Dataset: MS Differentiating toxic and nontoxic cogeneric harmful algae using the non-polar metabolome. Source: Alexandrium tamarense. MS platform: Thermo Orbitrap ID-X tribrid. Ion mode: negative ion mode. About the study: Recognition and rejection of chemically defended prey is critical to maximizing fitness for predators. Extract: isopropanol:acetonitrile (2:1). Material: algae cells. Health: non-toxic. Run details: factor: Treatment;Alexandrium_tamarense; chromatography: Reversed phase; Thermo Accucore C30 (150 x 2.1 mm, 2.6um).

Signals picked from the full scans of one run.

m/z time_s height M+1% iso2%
459.312 133 1.8e5 39 -
721.177 133 1.6e5 - -
521.361 133 1.2e5 - -
312.255 133 1.2e5 - -
1216.378 133 1.1e5 - -
562.323 133 9.9e4 - -
997.494 133 9.2e4 - -
1265.982 133 8.9e4 - -
926.531 133 8.3e4 60 -
891.515 133 7.7e4 - -
483.300 133 4.2e5 32 -
527.327 133 2.6e5 36 -
855.479 133 2.4e5 49 -
489.278 133 2.4e5 - -
173.436 133 1.6e5 - -
749.415 133 1.4e5 - -
853.478 133 1.3e5 47 -
563.343 133 1.2e5 - -
937.521 133 1.1e5 - -
864.548 133 1.1e5 - -
725.460 133 1.1e5 - -
674.412 133 1.1e5 - -
1726.068 133 9.5e4 - -
551.033 133 8.8e4 - -
958.590 133 8.1e4 - -
818.948 133 7.8e4 - -
334.997 133 7.1e4 - -
443.302 134 2.1e5 33 -
383.259 134 1.2e5 - -
571.351 134 1.2e5 - -
748.431 134 1.1e5 39 -
919.510 134 1.0e5 - -
907.510 134 9.8e4 - -
615.378 134 9.8e4 - -
1059.516 134 8.7e4 - -
747.289 134 3.5e5 44 -
497.295 134 3.4e5 29 -
520.387 134 2.5e5 - -
945.522 134 1.1e5 - -
192.989 134 1.1e5 - -
784.485 134 1.0e5 - -
965.583 134 1.0e5 - -
429.265 134 1.0e5 - -
678.846 134 8.8e4 - -
406.145 134 7.0e4 - -
493.358 135 4.1e5 18 -
727.226 135 2.9e5 46 -
737.415 135 2.6e5 - -
833.425 135 1.9e5 70 -
957.431 135 1.4e5 67 -
939.130 135 9.9e4 - -
1053.107 135 9.5e4 - -
718.438 135 9.3e4 - -
912.445 135 8.7e4 - -
552.332 135 8.7e4 - -
865.552 135 7.5e4 - -
943.506 135 7.1e4 - -
875.520 135 3.8e5 52 -
829.465 135 3.4e5 - -
926.600 135 2.8e5 56 -
299.099 135 2.5e5 - -
912.549 135 2.0e5 56 -
941.437 135 1.6e5 - -
974.585 135 1.5e5 71 -
377.142 135 1.5e5 - -
467.375 135 1.4e5 - -
581.140 135 1.4e5 - -
724.464 135 1.3e5 - -
277.218 135 1.2e5 - -
815.415 135 1.1e5 - -
250.995 135 9.8e4 - -
939.421 135 8.8e4 - -
924.570 135 8.2e4 - -
276.992 135 8.1e4 - -
381.019 135 8.0e4 - -
268.986 135 7.7e4 - -
723.208 135 7.4e4 - -
658.372 135 7.3e4 - -
782.470 136 2.0e5 61 -
723.417 136 1.6e5 48 -
800.532 136 1.5e5 64 -
239.060 136 1.3e5 - -
964.580 136 1.1e5 - -
893.431 136 1.1e5 - -
437.023 136 1.0e5 - -
433.012 136 7.8e4 - -
569.022 136 7.4e4 - -
911.442 136 1.5e5 - -
873.501 136 1.5e5 - -
818.434 136 1.3e5 71 -
299.223 136 1.3e5 - -
797.449 136 1.1e5 - -
726.480 136 1.1e5 - -
982.552 136 1.0e5 - -
759.542 136 9.8e4 - -
713.388 136 9.1e4 - -
451.039 136 8.2e4 - -
902.482 136 7.3e4 - -
397.010 136 7.0e4 - -
895.447 137 2.0e5 66 -
667.410 137 1.9e5 49 -
913.458 137 1.7e5 59 -
897.463 137 1.4e5 - -
755.884 137 1.1e5 - -
867.513 137 1.1e5 - -
430.318 137 1.0e5 - -
863.589 137 1.0e5 58 -
622.417 137 8.2e4 - -
305.023 137 7.3e4 - -
661.030 137 7.0e4 - -
959.447 138 1.4e5 - -
976.565 138 1.3e5 64 -
684.388 138 1.0e5 - -
944.455 138 9.8e4 - -
781.454 138 9.7e4 - -
716.423 138 9.7e4 - -
515.285 138 9.5e4 - -
471.381 138 9.3e4 - -
204.989 138 9.3e4 - -
505.011 138 8.8e4 - -
326.270 138 8.7e4 - -
715.350 138 7.5e4 - -
440.383 138 7.5e4 - -
815.459 138 7.4e4 - -
817.430 138 2.6e5 - -
729.491 138 2.4e5 44 -
799.464 138 1.5e5 51 -
449.328 138 1.5e5 - -
942.439 138 1.3e5 - -
885.501 138 1.1e5 - -
387.026 138 1.1e5 - -
901.478 138 1.1e5 - -
467.014 138 7.5e4 - -
332.998 138 7.3e4 - -
399.010 138 7.3e4 - -
741.354 139 4.1e5 40 -
449.312 139 2.7e5 - -
1025.489 139 2.4e5 51 33
835.441 139 2.3e5 45 31
835.488 139 2.2e5 53 -
755.382 139 1.3e5 - -
953.145 139 1.2e5 - -
333.229 139 1.1e5 - -
761.461 139 1.1e5 - -
1067.123 139 7.8e4 - -
440.998 139 7.2e4 - -
453.290 139 4.2e5 32 -
379.234 139 2.8e5 - -
437.258 139 2.3e5 - -
943.452 139 1.5e5 - -
355.019 139 1.4e5 - -
259.002 139 1.4e5 - -
989.548 139 1.3e5 64 -
718.475 139 1.3e5 - -
291.008 139 1.2e5 - -
630.383 139 1.2e5 - -
194.989 139 1.1e5 - -
1088.957 139 1.0e5 - -
779.438 139 9.9e4 - -
655.473 139 9.6e4 - -
960.450 139 9.4e4 - -
502.376 139 9.0e4 - -
439.284 139 8.1e4 - -
413.025 139 7.5e4 - -
782.457 139 7.5e4 - -
834.537 139 7.4e4 - -
894.497 139 7.3e4 - -
170.987 139 7.2e4 - -
452.998 139 7.1e4 - -
355.228 140 2.7e5 - -
819.446 140 2.4e5 51 41
497.316 140 2.2e5 - -
814.391 140 2.1e5 44 -
783.457 140 1.8e5 - -
1565.964 140 1.3e5 - -
1033.539 140 1.1e5 - -
946.569 140 1.1e5 - -
351.008 140 1.1e5 - -
547.022 140 9.2e4 - -
561.273 140 8.4e4 - -
986.622 140 8.2e4 - -
748.292 140 8.2e4 - -
817.475 140 8.1e4 - -
868.945 140 7.7e4 - -
931.471 140 7.3e4 - -
369.035 140 6.9e4 - -
411.359 140 2.3e5 - -
381.337 140 1.8e5 - -
591.357 140 1.5e5 - -
567.088 140 1.3e5 - -
341.004 140 1.3e5 - -
512.360 140 1.2e5 - -
787.477 140 1.1e5 - -
743.438 140 7.5e4 - -
439.380 141 1.9e5 - -
846.537 141 1.2e5 - -
626.336 141 1.0e5 - -
487.020 141 1.0e5 - -
337.029 141 1.0e5 - -
987.496 141 8.2e4 - -
247.000 141 7.1e4 - -
915.569 141 1.8e5 28 47
455.317 141 1.4e5 - -
849.556 141 1.1e5 - -
714.443 141 8.4e4 - -
1002.616 142 3.4e5 57 -
916.561 142 3.2e5 26 -
926.599 142 1.7e5 49 -
967.161 142 1.4e5 - -
895.598 142 1.0e5 - -
402.271 142 8.9e4 - -
411.348 142 8.5e4 - -
377.268 143 2.7e5 - -
700.446 143 1.6e5 - -
910.536 143 1.4e5 - -
437.268 143 1.3e5 - -
702.462 143 1.1e5 - -
712.464 143 9.2e4 - -
797.353 143 8.2e4 - -
890.564 143 4.3e5 51 -
859.452 143 3.2e5 53 -
861.420 143 2.6e5 43 -
687.393 143 2.4e5 54 -
905.530 143 2.3e5 57 -
453.395 143 2.3e5 35 -
173.435 143 2.2e5 - -
653.375 143 2.2e5 32 -
609.490 143 1.5e5 - -
160.974 143 1.3e5 - -
465.336 143 1.1e5 - -
473.293 143 1.1e5 - -
968.611 143 1.0e5 - -
777.447 143 8.9e4 - -
899.461 143 7.6e4 - -
944.552 143 7.3e4 - -
451.380 144 3.4e5 - -
421.275 144 3.3e5 33 -
872.489 144 3.3e5 - -
908.575 144 2.1e5 - -
951.494 144 1.9e5 96 -
807.451 144 1.9e5 46 -
875.483 144 1.8e5 55 -
783.490 144 1.8e5 59 -
255.233 144 1.6e5 - -
685.466 144 1.6e5 - -
370.296 144 1.6e5 - -
475.344 144 1.5e5 - -
623.178 144 1.5e5 - -
325.184 144 1.4e5 - -
781.477 144 1.3e5 65 -
851.462 144 1.3e5 - -
641.440 144 1.2e5 - -
895.509 144 1.2e5 - -
455.411 144 1.1e5 - -
495.406 144 1.1e5 - -
929.559 144 9.3e4 - -
783.427 144 9.2e4 - -
455.386 144 8.9e4 - -
483.406 144 8.1e4 - -
739.554 144 7.1e4 - -
299.259 144 4.0e5 - -
297.244 144 3.6e5 - -
979.567 144 3.5e5 52 -
922.529 144 3.5e5 25 -
585.364 144 3.4e5 - -
892.580 144 3.3e5 - -
787.427 144 3.2e5 49 50
435.279 144 3.2e5 29 -
380.280 144 2.8e5 - -
786.428 144 2.7e5 - -
430.195 144 2.6e5 28 -
869.472 144 2.5e5 62 -
856.580 144 2.5e5 43 -
431.332 144 2.3e5 - -
509.362 144 2.2e5 - -
842.527 144 1.9e5 - -
413.247 144 1.9e5 - -
889.499 144 1.9e5 36 -
1010.583 144 1.8e5 62 -
779.462 144 1.6e5 54 -
395.353 144 1.5e5 - -
861.501 144 1.5e5 - -
831.457 144 1.4e5 - -
499.365 144 1.4e5 - -
894.594 144 1.4e5 - -
427.201 144 1.3e5 - -
553.389 144 1.2e5 - -
599.380 144 1.2e5 - -
419.317 144 1.1e5 - -
444.334 144 9.4e4 - -
393.240 144 8.7e4 - -
969.504 145 4.0e5 67 29
285.244 145 2.8e5 - -
997.810 145 2.8e5 63 -
869.575 145 2.8e5 58 -
784.427 145 2.2e5 - -
785.426 145 2.1e5 - -
735.520 145 2.0e5 38 -
451.343 145 2.0e5 - -
707.420 145 1.6e5 - -
698.467 145 1.6e5 47 -
473.307 145 1.6e5 - -
881.450 145 1.6e5 61 -
851.564 145 1.4e5 - -
833.506 145 1.3e5 - -
369.301 145 1.2e5 - -
927.535 145 1.0e5 - -
1053.520 145 1.0e5 - -
751.431 145 8.5e4 - -
863.436 145 3.1e5 59 41
433.333 145 3.0e5 34 -
471.333 145 2.7e5 33 -
481.333 145 2.5e5 - -
685.435 145 2.3e5 48 -
781.428 145 2.1e5 - -
967.567 145 1.6e5 - -
397.369 145 1.5e5 - -
912.531 145 1.4e5 76 -
871.591 145 1.2e5 - -
826.532 145 1.2e5 - -
428.270 145 1.1e5 - -
1005.544 145 9.7e4 50 -
328.086 145 8.9e4 - -
832.494 145 8.5e4 - -
722.464 145 8.4e4 - -
300.992 145 8.3e4 - -
404.270 145 7.4e4 - -
879.510 145 7.4e4 - -
552.392 146 4.0e5 31 -
354.301 146 3.4e5 21 -
590.369 146 2.8e5 - -
748.485 146 2.7e5 - -
293.176 146 2.6e5 - -
834.514 146 2.4e5 - -
883.590 146 2.4e5 50 -
899.585 146 2.1e5 - -
156.981 146 2.0e5 - -
542.363 146 1.8e5 - -
874.518 146 1.8e5 - -
449.295 146 1.5e5 - -
849.500 146 1.4e5 70 -
623.506 146 1.3e5 - -
308.998 146 1.1e5 - -
775.477 146 1.0e5 - -
863.517 146 9.6e4 - -
882.574 146 8.7e4 - -
276.992 146 8.7e4 - -
653.427 146 8.5e4 - -
835.533 146 8.3e4 - -
872.555 146 7.8e4 - -
431.194 146 7.7e4 - -
583.038 146 7.5e4 - -
865.543 146 7.0e4 - -
1017.543 146 4.2e5 61 -
429.267 146 3.6e5 25 -
883.554 146 2.2e5 61 -
867.559 146 2.2e5 48 -
693.548 146 1.9e5 - -
893.583 146 1.9e5 49 -
681.401 146 1.7e5 - -
973.517 146 1.7e5 - -
909.578 146 1.3e5 - -
842.564 146 1.2e5 57 -
325.275 146 1.0e5 - -
613.395 146 1.0e5 - -
441.370 146 9.3e4 - -
831.491 146 9.1e4 - -
665.355 146 8.9e4 - -
174.956 146 8.7e4 - -
1008.606 146 8.1e4 80 -
402.301 146 8.0e4 - -
1018.648 146 7.8e4 - -
337.029 146 7.5e4 - -
403.267 147 3.7e5 - -
509.422 147 1.5e5 - -
1297.623 147 1.2e5 90 -
981.177 147 1.1e5 - -
641.427 147 1.1e5 - -
423.007 147 1.0e5 - -
402.271 147 9.4e4 - -
618.364 147 8.8e4 - -
756.477 147 7.8e4 - -
551.034 147 7.2e4 - -
1073.544 147 3.0e5 60 -
438.267 147 2.6e5 - -
475.358 147 1.8e5 - -
665.406 147 1.0e5 - -
653.344 147 8.2e4 - -
213.015 147 7.6e4 - -
176.998 147 7.4e4 - -
825.443 148 3.7e5 - -
970.626 148 3.3e5 66 20
710.425 148 1.3e5 - -
947.501 148 1.1e5 83 -
757.486 148 1.1e5 - -
449.270 148 9.7e4 - -
519.027 148 8.0e4 - -
441.203 149 1.7e5 - -
695.453 149 1.6e5 57 -
910.569 149 1.2e5 73 -
